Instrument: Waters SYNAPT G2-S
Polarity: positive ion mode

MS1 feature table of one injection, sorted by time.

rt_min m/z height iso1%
0.12 876.234 6.9e2 -
0.13 1129.271 5.2e2 -
0.15 501.031 6.0e2 -
0.15 984.223 5.4e2 -
0.16 1057.255 6.2e2 -
0.16 1128.246 4.1e2 -
0.16 252.032 4.3e2 -
0.17 334.331 8.0e2 -
0.17 1056.232 6.5e2 46
0.18 346.169 6.1e2 -
0.18 984.234 5.4e2 -
0.18 1129.276 4.4e2 -
0.19 538.149 5.8e2 -
0.19 326.954 3.6e2 -
0.20 1171.273 5.5e2 -
0.20 1099.263 4.9e2 -
0.20 1021.244 6.7e2 -
0.21 1131.255 6.2e2 -
0.29 1131.267 6.2e2 -
0.31 501.033 6.7e2 -
0.31 447.115 5.1e2 -
0.31 253.025 8.0e2 -
0.33 1170.286 8.2e2 -
0.33 1169.273 5.1e2 -
0.33 308.983 5.1e2 -
0.33 762.194 7.3e2 -
0.33 442.161 5.7e2 -
0.34 800.214 7.1e2 -
0.34 539.143 5.8e2 -
0.34 951.241 5.0e2 -
0.34 802.212 4.5e2 52
0.35 1131.269 6.0e2 -
0.35 1024.256 8.5e2 68
0.35 281.042 7.7e2 -
0.35 448.033 5.9e2 -
0.35 705.101 3.6e2 -
0.36 444.039 7.4e2 -
0.36 103.020 5.5e2 -
0.36 468.960 4.0e2 -
0.36 252.029 7.1e2 -
0.36 950.247 6.9e2 -
0.36 258.271 4.7e2 -
0.36 450.029 3.8e2 -
0.37 237.060 4.4e2 -
0.37 242.276 5.5e2 -
0.37 113.004 5.0e2 -
0.37 835.213 4.5e2 -
0.37 710.175 3.8e2 -
0.37 415.020 3.8e2 -
0.45 836.195 6.5e2 -
0.45 982.246 6.2e2 -
0.45 801.219 4.3e2 -
0.45 121.038 3.9e2 -
0.45 877.226 4.7e2 -
0.46 519.964 6.6e2 -
0.46 223.074 4.8e2 -
0.46 501.037 4.7e2 -
0.46 521.965 4.2e2 -
0.46 448.035 4.4e2 -
0.47 1058.243 6.4e2 47
0.47 539.144 3.6e2 -
0.48 1024.267 5.9e2 -
0.49 877.220 4.2e2 -
0.50 1095.281 6.9e2 -
0.50 163.039 4.3e2 -
0.53 984.230 6.7e2 -
0.53 762.190 5.9e2 -
0.53 252.031 4.2e2 -
0.54 1131.264 5.7e2 -
0.54 1022.263 7.1e2 -
0.61 1098.267 4.7e2 -
0.61 1171.282 7.5e2 -
0.61 279.128 3.8e2 -
0.62 909.221 8.2e2 -
0.62 874.238 7.9e2 -
0.62 951.229 3.8e2 -
0.63 799.210 7.1e2 -
0.63 252.028 6.2e2 -
0.63 1169.292 4.3e2 -
0.64 800.210 6.0e2 -
0.64 237.055 4.7e2 -
0.64 1129.272 7.6e2 -
0.65 463.086 6.0e2 -
0.65 1098.260 4.0e2 -
0.65 152.115 3.7e2 -
0.65 427.063 5.1e2 -
0.66 801.205 6.0e2 -
0.67 762.190 5.0e2 -
0.67 1097.259 4.8e2 -
0.68 297.139 4.6e2 -
0.68 614.157 3.8e2 -
0.69 361.081 5.0e2 -
0.69 836.198 7.2e2 -
0.70 515.521 4.6e2 -
0.70 1170.272 4.4e2 -
0.70 1095.262 4.5e2 -
0.70 447.113 4.1e2 -
0.71 1172.292 5.2e2 -
0.71 252.028 4.9e2 -
0.71 1131.255 8.5e2 -
0.79 1169.272 5.0e2 -
0.80 263.097 6.8e2 -
0.80 614.152 4.0e2 -
0.80 362.354 4.3e2 -
0.80 1025.260 3.9e2 -
0.81 237.053 6.1e2 -
0.81 984.227 5.5e2 -
0.81 252.032 3.7e2 -
0.81 1097.255 4.0e2 -
0.81 538.148 3.7e2 -
0.81 1132.265 3.9e2 -
0.82 279.127 3.7e2 -
0.82 800.216 5.3e2 -
0.82 98.975 7.0e2 -
0.83 983.217 4.8e2 -
0.83 119.014 4.4e2 -
0.84 688.174 4.1e2 -
0.84 459.460 3.9e2 -
0.85 984.239 4.0e2 -
0.85 801.209 5.6e2 -
0.85 1099.263 4.0e2 -
0.86 336.087 7.3e2 27
0.86 687.161 6.4e2 -
0.86 161.046 4.5e2 -
0.87 1058.248 6.4e2 24
0.87 427.061 5.1e2 -
0.87 910.199 4.0e2 89
0.87 1095.260 5.8e2 -
0.87 265.039 4.9e2 -
0.88 250.071 4.4e2 -
0.92 1024.255 5.8e2 -
0.92 800.209 6.6e2 -
0.92 1099.267 4.2e2 -
0.93 1057.253 7.9e2 -
0.93 161.041 7.4e2 -
0.93 459.457 5.6e2 -
0.93 1169.286 5.4e2 -
0.93 427.068 4.1e2 -
0.93 233.010 3.9e2 -
0.93 1171.285 6.6e2 -
0.97 253.026 6.9e2 -
0.97 800.212 6.2e2 -
0.97 1132.252 4.5e2 -
0.97 113.004 4.2e2 -
0.98 799.215 7.3e2 -
1.00 263.096 5.6e2 -
1.01 1098.270 7.4e2 -
1.01 427.062 5.0e2 -
1.01 98.974 8.0e2 -
1.01 710.173 4.2e2 -
1.01 1172.276 3.9e2 -
1.02 950.248 4.5e2 -
1.03 133.029 4.9e2 -
1.04 910.206 5.6e2 -
1.04 539.140 4.0e2 -
1.04 950.228 3.9e2 -
1.05 688.162 5.0e2 46
1.05 237.018 7.6e2 -
1.05 447.109 3.8e2 -
1.09 1057.253 5.2e2 -
1.09 874.212 3.8e2 -
1.09 910.223 3.6e2 -
1.09 252.033 3.9e2 -
1.10 1169.291 5.2e2 -
1.10 1058.243 5.9e2 -
1.11 984.220 5.7e2 -
1.14 800.209 6.3e2 -
1.14 427.058 3.9e2 -
1.15 948.250 7.1e2 -
1.15 1025.257 4.4e2 -
1.15 152.115 4.0e2 -
1.15 877.225 4.2e2 -
1.15 836.209 4.1e2 -
1.15 1171.284 7.5e2 42
1.16 487.484 5.2e2 -
1.16 538.147 3.7e2 -
1.16 550.602 4.7e2 -
1.16 459.453 4.5e2 -
1.16 242.275 4.4e2 -
1.16 1098.281 4.2e2 -
1.16 1022.239 3.8e2 -
1.17 1170.284 7.2e2 -
1.17 252.028 5.9e2 -
1.17 1097.279 7.0e2 -
1.17 801.207 5.3e2 -
1.17 237.055 5.4e2 -
1.17 710.174 3.8e2 44
1.18 876.220 5.5e2 -
1.18 279.127 4.4e2 -
1.18 984.230 6.1e2 -
1.19 253.024 6.2e2 -
1.19 313.026 4.7e2 -
1.19 1172.285 5.4e2 -
1.19 1169.286 5.1e2 -
1.19 762.192 5.1e2 -
1.20 250.072 4.3e2 -
1.20 1024.270 4.0e2 -
1.20 1131.262 7.0e2 60
1.20 305.290 6.9e2 -
1.20 951.238 4.1e2 -
